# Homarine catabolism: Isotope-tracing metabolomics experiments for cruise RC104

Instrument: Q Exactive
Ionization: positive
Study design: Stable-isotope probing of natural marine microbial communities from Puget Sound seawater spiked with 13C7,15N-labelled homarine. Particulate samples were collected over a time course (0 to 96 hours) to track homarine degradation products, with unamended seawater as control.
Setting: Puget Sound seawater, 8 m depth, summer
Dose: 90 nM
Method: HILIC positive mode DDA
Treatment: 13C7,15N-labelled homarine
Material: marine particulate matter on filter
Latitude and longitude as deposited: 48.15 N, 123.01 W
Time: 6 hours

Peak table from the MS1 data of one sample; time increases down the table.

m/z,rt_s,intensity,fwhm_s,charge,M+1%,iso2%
184.037,846,7.5e3,29,-,-,-
523.895,846,6.2e3,34,-,-,-
253.965,847,4.2e4,109,-,-,-
136.950,847,2.3e4,83,-,-,-
188.941,847,1.2e4,99,-,-,-
96.958,848,4.7e4,116,-,-,-
239.964,848,3.7e4,110,-,-,-
383.399,848,3.2e4,193,-,-,-
157.979,848,1.6e4,122,-,-,-
170.925,848,9.9e3,47,-,-,-
317.078,848,7.8e3,103,-,-,-
141.113,848,7.5e3,59,-,-,-
582.828,848,6.3e3,24,-,-,-
186.944,850,5.4e4,109,-,-,-
95.050,850,4.3e4,14,-,-,-
173.992,850,2.2e4,96,-,-,-
362.927,850,1.6e4,89,-,-,-
406.917,850,1.3e4,52,-,-,-
95.546,850,8.9e3,22,-,-,-
142.048,850,8.7e3,87,-,-,-
375.116,850,8.7e3,83,-,-,-
153.958,850,7.9e3,85,-,-,-
194.940,850,7.8e3,90,-,-,-
153.077,850,7.6e3,21,-,-,-
433.895,850,6.3e3,13,-,-,-
232.984,851,1.9e4,110,-,-,-
226.936,851,1.2e4,62,-,-,-
78.956,851,9.4e3,79,-,-,-
181.994,851,7.4e3,16,-,-,-
263.910,851,6.3e3,29,-,-,-
123.007,853,2.6e4,182,-,-,-
98.995,853,2.3e4,190,-,-,-
252.931,853,8.0e3,79,-,-,-
242.996,853,6.8e3,12,-,-,-
198.009,854,3.0e4,19,-,-,-
197.972,854,1.5e4,109,-,-,-
122.970,854,1.4e4,107,-,-,-
123.049,854,9.6e3,22,-,-,-
187.945,854,8.9e3,107,-,-,-
218.895,854,8.7e3,103,-,-,-
